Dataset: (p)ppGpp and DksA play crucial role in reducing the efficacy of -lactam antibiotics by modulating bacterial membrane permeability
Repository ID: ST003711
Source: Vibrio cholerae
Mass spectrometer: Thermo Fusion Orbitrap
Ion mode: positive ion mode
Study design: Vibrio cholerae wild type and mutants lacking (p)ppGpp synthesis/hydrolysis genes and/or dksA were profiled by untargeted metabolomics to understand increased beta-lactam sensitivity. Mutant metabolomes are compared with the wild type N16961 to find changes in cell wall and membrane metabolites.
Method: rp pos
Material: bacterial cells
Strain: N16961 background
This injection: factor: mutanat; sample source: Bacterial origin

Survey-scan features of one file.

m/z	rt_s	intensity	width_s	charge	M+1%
371.1742	725	7.8e3	39	-	-
236.9151	725	5.8e3	18	-	-
244.8861	725	5.1e3	23	-	-
152.9472	725	4.9e3	21	-	-
232.9283	725	4.0e3	11	-	-
160.9600	726	1.7e4	41	-	-
118.9903	726	8.5e3	36	-	-
141.0907	726	8.0e3	16	-	-
325.1353	726	6.1e3	23	-	-
153.0071	728	1.5e4	46	-	-
240.1651	728	1.4e4	57	-	-
80.9480	728	1.1e4	41	-	-
616.2875	728	8.9e3	20	-	-
311.2558	728	7.3e3	41	-	-
163.0390	728	6.0e3	103	-	-
281.9447	728	5.6e3	27	-	-
137.0767	728	4.7e3	28	-	-
251.2006	728	4.0e3	44	-	-
129.0303	730	2.0e4	43	-	-
299.1983	730	1.4e4	37	-	-
241.2048	730	8.9e3	16	-	-
255.1357	730	5.9e3	50	-	-
377.2630	730	5.8e3	39	-	-
169.9373	730	5.4e3	14	-	-
200.0320	730	5.3e3	30	-	-
142.0350	730	4.9e3	25	-	-
102.0093	730	4.8e3	35	-	-
306.2428	730	4.7e3	32	-	-
82.9450	730	4.2e3	32	-	-
140.0319	732	1.1e4	43	-	-
325.1777	732	1.0e4	30	-	-
302.1445	732	7.3e3	60	-	-
277.2139	732	6.7e3	35	-	-
271.0328	732	6.3e3	28	-	-
284.2277	734	3.3e4	68	-	-
313.2140	734	1.9e4	51	1	24
479.1434	734	7.1e3	66	-	-
317.1151	734	5.0e3	35	-	-
315.1567	734	4.9e3	27	-	-
235.1905	734	4.2e3	32	-	-
265.2164	734	3.5e3	9	-	-
107.9669	735	1.8e4	53	-	-
442.3010	735	1.1e4	41	-	-
285.2425	735	8.6e3	96	-	-
192.9444	735	5.1e3	21	-	-
352.2824	735	4.7e3	64	-	-
227.8959	735	4.5e3	18	-	-
185.0799	735	4.0e3	12	-	-
273.2061	735	3.7e3	39	-	-
123.0034	737	1.7e4	39	-	-
205.0119	737	1.3e4	53	-	-
113.0190	737	1.2e4	44	-	-
394.3470	737	5.2e3	62	-	-
171.1014	737	4.5e3	16	-	-
120.0268	737	4.2e3	21	-	-
181.0836	737	3.4e3	12	-	-
255.1721	739	1.8e4	62	1	24
237.1825	739	8.7e3	53	-	-
253.2161	739	7.2e3	43	-	-
123.9409	739	5.5e3	23	-	-
207.1356	739	4.2e3	11	-	-
187.0014	739	4.2e3	25	-	-
118.0945	739	3.7e3	28	-	-
157.0836	741	2.5e4	78	-	-
159.9823	741	1.4e4	53	-	-
219.0276	741	8.3e3	25	-	-
175.9885	741	5.4e3	20	-	-
104.0789	741	3.9e3	16	-	-
195.0992	741	3.7e3	21	-	-
195.1016	741	3.2e3	30	-	-
141.0910	742	9.1e3	16	-	-
239.0891	742	4.3e3	32	-	-
250.9031	742	3.7e3	11	-	-
173.9615	742	3.5e3	16	-	-
307.1860	742	3.2e3	12	-	-
270.2147	742	3.0e3	25	-	-
141.0139	744	2.9e4	48	-	-
217.1070	744	6.4e3	32	-	-
91.0391	744	5.0e3	34	-	-
577.9669	744	5.0e3	34	-	-
122.0894	744	4.8e3	66	-	-
136.0757	744	3.4e3	12	-	-
192.0084	746	7.6e3	44	-	-
257.2111	746	4.4e3	16	-	-
393.2978	746	3.7e3	16	-	-
449.3603	746	3.5e3	9	-	-
167.1066	748	1.0e4	25	-	-
205.1224	748	4.6e3	62	-	-
216.1288	748	4.4e3	39	-	-
303.2018	748	3.8e3	18	-	-
117.1024	748	3.6e3	25	-	-
201.1122	748	3.1e3	14	-	-
277.2650	750	1.2e4	87	-	-
223.0962	750	3.4e3	14	-	-
149.9974	751	1.2e4	58	-	-
137.0590	751	3.8e3	18	-	-
172.1413	751	3.3e3	48	-	-
175.1117	751	3.3e3	14	-	-
136.9896	753	1.4e4	78	-	-
171.1016	753	7.0e3	46	-	-
144.1020	753	4.9e3	37	-	-
207.1591	753	4.8e3	39	-	-
129.0540	753	4.5e3	41	-	-
207.1358	753	3.7e3	27	-	-
178.0355	753	3.5e3	11	-	-
115.0867	753	3.4e3	12	-	-
141.0909	755	1.1e4	19	-	-
139.0546	755	9.7e3	27	-	-
151.0748	755	6.2e3	7	-	-
289.2375	755	5.4e3	41	-	-
270.2510	755	4.7e3	21	-	-
365.1055	755	2.9e3	12	-	-
107.0285	757	8.9e3	57	-	-
93.0700	757	3.7e3	14	-	-
135.0233	758	2.4e4	59	-	-
115.0378	758	5.2e3	28	-	-
263.2493	758	3.9e3	11	-	-
206.0668	758	3.9e3	39	-	-
129.0531	758	3.7e3	28	-	-
179.1049	760	4.3e3	23	-	-
158.0029	760	3.9e3	23	-	-
145.0496	760	3.9e3	16	-	-
203.1430	760	3.8e3	30	-	-
155.0703	760	3.5e3	28	-	-
119.0704	760	3.4e3	28	-	-
199.0214	760	3.3e3	12	-	-
142.0350	760	3.3e3	11	-	-
149.0962	760	3.1e3	18	-	-
168.0080	762	7.9e3	62	-	-
305.1904	762	6.9e3	60	-	-
151.0067	762	4.5e3	43	-	-
159.1129	762	3.8e3	19	-	-
267.1957	762	3.6e3	23	-	-
387.0963	762	3.3e3	27	-	-
253.1801	762	2.9e3	11	-	-
196.0029	764	8.0e3	51	-	-
195.1380	764	6.2e3	41	-	-
274.9387	764	5.5e3	48	-	-
243.1956	764	4.5e3	43	-	-
151.0751	764	4.5e3	11	-	-
251.2369	764	3.5e3	34	-	-
217.0319	765	1.0e4	50	-	-
164.9773	765	5.3e3	66	-	-
158.1257	765	4.3e3	28	-	-
247.1122	765	3.9e3	28	-	-
268.9218	765	3.8e3	34	-	-
112.0758	765	3.5e3	11	-	-
88.0395	765	3.4e3	16	-	-
255.1955	767	4.6e3	34	-	-
175.1118	767	4.3e3	12	-	-
165.0910	769	1.5e4	23	-	-
183.1015	769	9.1e3	62	-	-
253.2163	769	6.5e3	30	-	-
225.1851	769	4.8e3	43	-	-
199.9845	769	3.7e3	23	-	-
297.2790	771	4.6e3	45	-	-
137.0598	771	4.4e3	18	-	-
165.1387	771	3.7e3	18	-	-
345.2218	771	3.4e3	39	-	-
138.0546	771	3.3e3	11	-	-
150.0059	773	1.2e4	57	-	-
231.0112	773	5.6e3	43	-	-
216.9955	773	5.1e3	41	-	-
116.0166	773	4.6e3	89	-	-
595.1550	773	3.9e3	16	-	-
126.0424	774	5.6e3	53	-	-
203.1067	774	5.2e3	25	-	-
194.1469	774	4.5e3	16	-	-
167.1067	776	1.2e4	53	-	-
151.0754	776	7.1e3	11	-	-
142.9495	776	5.7e3	23	-	-
278.1833	776	4.0e3	30	-	-
168.0165	776	3.9e3	37	-	-
195.1004	776	3.8e3	32	-	-
196.9613	776	3.4e3	14	-	-
483.0764	778	3.3e3	19	-	-
179.1063	778	3.0e3	11	-	-
141.0907	780	1.1e4	9	-	-
241.2050	780	7.1e3	64	-	-
242.2195	780	3.9e3	9	-	-
105.0034	780	3.5e3	14	-	-
115.0755	781	1.8e4	69	-	-
253.2164	781	7.1e3	34	-	-
201.1122	781	4.2e3	32	-	-
217.1587	783	4.7e3	12	-	-
252.1887	783	3.7e3	21	-	-
102.0093	785	4.8e3	32	-	-
594.1584	785	4.5e3	41	-	-
131.9505	785	4.1e3	30	-	-
145.0346	785	2.7e3	14	-	-
239.0762	787	4.7e3	18	-	-
164.1362	787	3.1e3	29	-	-
161.1172	787	2.9e3	11	-	-
115.0390	789	5.0e3	28	-	-
176.9845	789	2.6e3	11	-	-
237.1847	790	4.8e3	80	-	-
316.1333	790	4.6e3	46	-	-
152.9693	790	3.9e3	9	-	-
181.0020	790	3.6e3	29	-	-
216.1289	790	3.5e3	13	-	-
